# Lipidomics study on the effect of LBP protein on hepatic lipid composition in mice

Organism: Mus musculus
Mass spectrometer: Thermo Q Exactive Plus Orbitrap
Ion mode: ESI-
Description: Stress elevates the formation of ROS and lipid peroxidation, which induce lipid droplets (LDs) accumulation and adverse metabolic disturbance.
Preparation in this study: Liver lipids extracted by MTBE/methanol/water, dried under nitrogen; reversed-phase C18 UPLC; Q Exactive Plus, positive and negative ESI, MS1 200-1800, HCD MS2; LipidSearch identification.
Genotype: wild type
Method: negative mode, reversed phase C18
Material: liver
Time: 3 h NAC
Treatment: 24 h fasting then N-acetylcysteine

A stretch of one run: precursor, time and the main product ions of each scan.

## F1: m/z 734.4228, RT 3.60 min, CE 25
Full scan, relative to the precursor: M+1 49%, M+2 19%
405.174=999 / 429.173=641 / 99.925=386 / 115.920=335 / 116.927=313 / 379.158=284 / 455.190=108 / 419.154=82 / 411.160=55 / 401.142=47 / 425.138=46 / 387.161=43 / 100.932=39 / 168.051=36 / 173.961=35 / 77.025=35.

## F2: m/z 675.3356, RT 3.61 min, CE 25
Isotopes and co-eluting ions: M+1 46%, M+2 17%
115.920=999 / 158.975=975 / 100.933=95 / 99.925=20 / 132.923=20 / 226.757=20.

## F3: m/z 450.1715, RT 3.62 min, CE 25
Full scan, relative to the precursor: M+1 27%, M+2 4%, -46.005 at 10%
99.925=999 / 115.920=920 / 405.173=682 / 144.923=327 / 116.927=181 / 120.896=163 / 100.932=86 / 231.081=59 / 327.694=56 / 83.924=55 / 332.019=52 / 395.984=51.

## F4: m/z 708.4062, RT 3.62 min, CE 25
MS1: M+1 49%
379.159=999 / 429.173=460 / 99.925=208 / 116.928=186 / 403.169=174 / 115.920=170 / 405.174=148 / 228.018=88 / 301.210=73 / 319.993=50.

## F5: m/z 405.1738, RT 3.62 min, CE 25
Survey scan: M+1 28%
405.174=999 / 99.925=330 / 116.928=317 / 115.920=185 / 401.142=84 / 294.056=47 / 387.164=33 / 285.045=23 / 361.185=22 / 100.932=21 / 276.044=17 / 268.040=14 / 343.174=9 / 295.064=9 / 213.994=8 / 308.072=8 / 215.001=7.

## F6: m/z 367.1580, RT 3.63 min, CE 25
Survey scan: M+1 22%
367.158=999 / 116.927=259 / 99.925=87 / 115.920=86 / 355.158=55 / 323.168=24 / 337.150=15 / 117.935=14.

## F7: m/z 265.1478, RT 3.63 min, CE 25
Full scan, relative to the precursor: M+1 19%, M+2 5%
265.148=999 / 96.959=58.

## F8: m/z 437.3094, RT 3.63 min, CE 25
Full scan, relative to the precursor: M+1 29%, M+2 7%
437.310=999 / 301.215=26 / 152.995=20 / 164.927=20 / 165.893=12 / 144.909=11 / 316.182=10.

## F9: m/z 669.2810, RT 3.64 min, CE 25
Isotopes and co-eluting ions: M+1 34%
126.904=999 / 389.174=73 / 363.158=62 / 227.039=39 / 388.172=37 / 362.156=29 / 301.234=23 / 567.715=21 / 305.249=20.

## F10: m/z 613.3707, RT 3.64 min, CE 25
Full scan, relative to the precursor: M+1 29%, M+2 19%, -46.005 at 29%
285.108=999 / 303.120=779 / 553.317=372 / 328.235=313 / 301.235=240 / 284.248=123.

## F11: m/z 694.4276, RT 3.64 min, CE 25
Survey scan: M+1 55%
694.427=999 / 388.172=746 / 421.168=117 / 305.249=117 / 99.925=117 / 301.220=113 / 403.159=74 / 297.833=49 / 370.156=48 / 402.154=47 / 115.921=43 / 168.064=42 / 281.248=41 / 81.077=39.

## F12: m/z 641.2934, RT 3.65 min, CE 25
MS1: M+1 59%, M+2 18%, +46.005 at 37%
115.920=999 / 534.225=653 / 641.290=378 / 99.925=335 / 227.740=258 / 537.210=245 / 210.959=225 / 212.974=206 / 293.005=195 / 301.234=175 / 132.905=165 / 100.933=162 / 493.223=160 / 163.117=149 / 98.948=148 / 174.956=133.

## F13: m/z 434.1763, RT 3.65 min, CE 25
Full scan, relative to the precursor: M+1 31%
301.220=999 / 404.168=988 / 434.179=678 / 372.176=674 / 99.925=650 / 116.928=518 / 417.705=469 / 110.940=447.

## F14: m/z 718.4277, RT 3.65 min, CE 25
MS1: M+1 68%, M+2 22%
718.430=999 / 388.169=431 / 99.925=412 / 412.169=271 / 115.920=208 / 421.167=161 / 369.738=132 / 174.955=131 / 144.136=124 / 642.812=124 / 273.708=123 / 115.953=118 / 144.907=115 / 314.336=115 / 159.907=103 / 265.099=101.

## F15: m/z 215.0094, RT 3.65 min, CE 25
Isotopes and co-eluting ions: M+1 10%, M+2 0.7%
215.009=999 / 215.127=9 / 214.960=8.

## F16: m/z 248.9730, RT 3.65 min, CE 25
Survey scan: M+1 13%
248.973=999 / 112.985=85 / 180.912=10 / 226.879=7.

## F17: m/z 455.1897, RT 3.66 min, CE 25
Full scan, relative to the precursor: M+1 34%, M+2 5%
99.925=999 / 455.189=733 / 115.920=511 / 116.927=500 / 451.159=203 / 423.125=156 / 267.031=77 / 301.224=65 / 320.073=51 / 174.954=45 / 100.932=41 / 241.017=37 / 397.170=35 / 280.040=35 / 172.955=35 / 443.897=32 / 161.175=31 / 85.055=30.

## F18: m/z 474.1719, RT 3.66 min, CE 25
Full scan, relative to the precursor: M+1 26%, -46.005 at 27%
115.920=999 / 99.924=725 / 406.178=506 / 301.216=427 / 144.922=400 / 429.172=314 / 118.899=265 / 183.870=171 / 110.119=158 / 133.127=151 / 270.231=147 / 116.927=145 / 100.932=144.

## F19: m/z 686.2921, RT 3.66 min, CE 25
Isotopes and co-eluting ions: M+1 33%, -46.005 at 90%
594.279=999 / 330.034=988 / 381.159=220 / 380.160=213 / 407.179=198 / 406.177=194 / 538.219=118 / 115.919=101 / 144.907=92 / 405.171=91 / 168.066=74 / 671.665=69.

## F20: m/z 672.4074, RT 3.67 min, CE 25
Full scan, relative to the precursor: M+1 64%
367.159=999 / 405.172=679 / 227.948=267 / 301.214=171 / 115.920=155 / 126.903=138 / 193.771=111.

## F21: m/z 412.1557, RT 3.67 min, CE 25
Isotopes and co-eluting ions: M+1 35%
115.920=999 / 367.159=938 / 99.924=756 / 301.204=422 / 144.922=346 / 301.243=291 / 352.303=237 / 212.176=220 / 155.951=197 / 243.023=193.

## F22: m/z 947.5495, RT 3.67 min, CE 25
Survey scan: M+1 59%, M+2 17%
405.174=999 / 879.628=283 / 110.947=148 / 637.374=137 / 285.109=119 / 99.924=107 / 162.966=89 / 109.105=85.

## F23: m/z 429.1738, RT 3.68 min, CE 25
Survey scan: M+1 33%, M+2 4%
115.920=999 / 429.174=911 / 99.925=762 / 116.928=381 / 425.142=118 / 411.164=104 / 239.000=79 / 100.932=79 / 301.221=50 / 172.954=44 / 220.990=41 / 142.943=31 / 261.021=27 / 318.054=26 / 278.025=26 / 279.033=26 / 99.008=25 / 252.009=24 / 308.780=24 / 237.992=23 / 410.269=22 / 83.049=21.

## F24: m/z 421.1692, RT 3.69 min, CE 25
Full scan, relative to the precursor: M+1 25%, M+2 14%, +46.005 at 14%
421.170=999 / 403.156=292 / 115.920=279 / 227.990=150 / 116.928=134 / 385.144=88 / 389.181=77 / 168.064=75 / 401.857=63 / 301.224=62 / 193.985=62 / 93.009=61.

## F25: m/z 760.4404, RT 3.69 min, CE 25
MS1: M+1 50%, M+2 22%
405.173=999 / 301.219=601 / 455.188=588 / 99.925=505 / 115.920=263 / 496.043=184 / 572.564=180 / 302.318=176 / 151.937=172 / 200.224=155.

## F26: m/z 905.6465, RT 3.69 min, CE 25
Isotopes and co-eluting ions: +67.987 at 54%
905.642=999 / 285.110=429 / 641.403=391 / 168.052=239 / 700.627=218 / 469.554=215 / 549.353=206 / 79.061=185 / 528.647=180 / 95.916=179 / 321.794=175 / 411.388=174 / 354.074=167.

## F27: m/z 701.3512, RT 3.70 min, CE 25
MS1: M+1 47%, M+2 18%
115.920=999 / 158.975=946 / 100.932=167 / 99.924=21 / 116.927=20.

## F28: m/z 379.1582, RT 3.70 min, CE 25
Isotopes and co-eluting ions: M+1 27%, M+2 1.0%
379.158=999 / 116.928=262 / 99.925=196 / 174.955=142 / 115.920=97 / 375.128=41 / 335.169=30 / 367.160=18 / 242.943=16 / 100.932=16 / 361.148=15 / 317.157=14 / 349.146=11 / 146.960=7 / 301.204=6 / 322.089=6 / 117.935=6 / 229.017=5.

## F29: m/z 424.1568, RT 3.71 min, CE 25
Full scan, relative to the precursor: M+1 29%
379.158=999 / 115.920=986 / 99.925=939 / 118.899=428 / 144.923=276 / 116.928=230 / 388.169=170 / 100.932=91 / 301.236=71 / 213.874=60.

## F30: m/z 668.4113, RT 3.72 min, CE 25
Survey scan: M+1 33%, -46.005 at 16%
668.411=999 / 388.171=397 / 362.155=346 / 395.153=145 / 99.925=130 / 301.226=88 / 464.310=86 / 256.236=80 / 603.218=67 / 150.901=67 / 325.652=63 / 516.430=61.

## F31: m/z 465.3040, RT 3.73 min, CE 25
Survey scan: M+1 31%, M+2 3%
465.304=999 / 96.959=53.

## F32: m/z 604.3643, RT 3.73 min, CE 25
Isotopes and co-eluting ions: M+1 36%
301.214=999 / 351.839=834 / 334.896=721 / 319.887=719 / 185.163=701 / 151.021=686 / 549.394=680 / 159.210=651 / 155.884=625.

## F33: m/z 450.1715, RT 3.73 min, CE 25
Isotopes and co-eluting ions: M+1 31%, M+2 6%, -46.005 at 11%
115.920=999 / 99.925=884 / 405.174=835 / 144.922=366 / 116.927=162 / 301.231=158 / 226.802=136 / 226.778=105 / 100.933=102 / 348.132=78.

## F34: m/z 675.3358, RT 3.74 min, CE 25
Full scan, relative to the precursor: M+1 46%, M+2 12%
115.920=999 / 158.975=886 / 100.932=94 / 226.833=88 / 301.224=86 / 232.889=40 / 471.786=39 / 324.665=37 / 190.921=36 / 109.093=33 / 112.103=31.

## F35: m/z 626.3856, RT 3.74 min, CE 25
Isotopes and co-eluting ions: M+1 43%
277.122=999 / 84.008=492 / 283.997=268 / 610.337=226 / 95.867=218 / 94.014=207 / 192.148=182.

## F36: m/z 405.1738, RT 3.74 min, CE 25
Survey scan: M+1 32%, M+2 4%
405.174=999 / 99.925=312 / 116.927=303 / 115.920=165 / 401.143=66 / 294.057=40 / 387.164=33 / 100.932=31 / 361.184=21 / 285.043=15 / 276.045=13 / 268.042=12 / 295.066=9 / 117.936=8 / 343.175=7 / 393.173=7.

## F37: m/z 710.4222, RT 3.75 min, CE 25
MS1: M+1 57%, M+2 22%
405.174=999 / 99.925=125 / 115.920=98 / 116.928=92 / 419.154=71 / 401.144=48 / 144.913=44 / 180.213=32 / 626.832=31 / 233.159=31 / 215.774=30.

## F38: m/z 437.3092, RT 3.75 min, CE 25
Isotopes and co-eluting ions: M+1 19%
437.310=999 / 301.211=52 / 425.161=31 / 152.995=31 / 387.946=28 / 99.925=26 / 164.926=26 / 102.949=26 / 242.094=24 / 275.715=23.

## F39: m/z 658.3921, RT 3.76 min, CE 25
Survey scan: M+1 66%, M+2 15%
379.158=999 / 116.927=135 / 112.984=73 / 99.924=71 / 115.920=63 / 473.067=59 / 301.211=59 / 304.914=56 / 175.923=44 / 103.076=43 / 303.313=43.

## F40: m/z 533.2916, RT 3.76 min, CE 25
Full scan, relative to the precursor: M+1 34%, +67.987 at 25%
465.304=999 / 533.293=78 / 301.208=22.

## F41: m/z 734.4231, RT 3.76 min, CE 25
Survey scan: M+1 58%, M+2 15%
405.174=999 / 429.171=556 / 379.160=390 / 99.925=384 / 116.928=364 / 400.797=320 / 232.128=313 / 110.944=310.

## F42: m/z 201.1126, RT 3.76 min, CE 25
201.113=999 / 139.112=238 / 183.102=145 / 99.925=127 / 157.086=88 / 139.076=78 / 158.892=57 / 83.049=54 / 115.920=49 / 97.966=36.

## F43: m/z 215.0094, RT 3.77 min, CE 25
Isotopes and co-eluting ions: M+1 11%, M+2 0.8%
215.009=999 / 215.128=9 / 215.058=9 / 214.971=5 / 214.961=5.

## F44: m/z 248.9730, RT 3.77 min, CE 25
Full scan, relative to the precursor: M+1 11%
248.973=999 / 112.985=58 / 180.912=7 / 154.972=5.

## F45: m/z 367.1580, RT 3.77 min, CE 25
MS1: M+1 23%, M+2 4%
367.158=999 / 116.928=224 / 115.919=75 / 99.924=66 / 355.157=25 / 117.936=23 / 231.091=23 / 323.168=21 / 151.027=18 / 98.997=18 / 301.219=17 / 210.921=16 / 174.107=16 / 120.098=15.

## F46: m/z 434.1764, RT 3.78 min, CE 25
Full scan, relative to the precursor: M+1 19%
404.165=999 / 301.214=790 / 434.175=765 / 318.018=581 / 99.925=577 / 79.907=552 / 118.979=532 / 86.864=489.

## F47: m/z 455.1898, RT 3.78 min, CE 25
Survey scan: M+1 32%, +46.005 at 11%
99.925=999 / 455.189=878 / 115.920=602 / 423.121=507 / 116.927=499 / 301.214=418 / 110.952=252 / 78.976=177.

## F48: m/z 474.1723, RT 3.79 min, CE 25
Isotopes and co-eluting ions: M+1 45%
301.229=999 / 99.925=905 / 289.189=571 / 464.399=520 / 94.887=505 / 194.003=482 / 110.944=474 / 174.928=459 / 75.942=452 / 444.924=452.

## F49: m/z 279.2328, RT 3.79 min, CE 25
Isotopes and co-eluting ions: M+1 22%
279.233=999 / 227.782=8.

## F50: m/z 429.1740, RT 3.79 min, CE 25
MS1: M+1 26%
115.920=999 / 429.174=779 / 99.925=709 / 116.927=352 / 425.144=126 / 301.204=122 / 99.007=118 / 100.932=111 / 411.161=100 / 172.953=84 / 83.049=79 / 301.237=77 / 120.924=73 / 103.978=65.

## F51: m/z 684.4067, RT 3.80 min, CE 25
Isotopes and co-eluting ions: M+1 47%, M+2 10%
379.158=999 / 405.174=829 / 116.928=210 / 99.925=197 / 115.919=123 / 419.154=102 / 419.439=62 / 260.213=57 / 483.357=56.
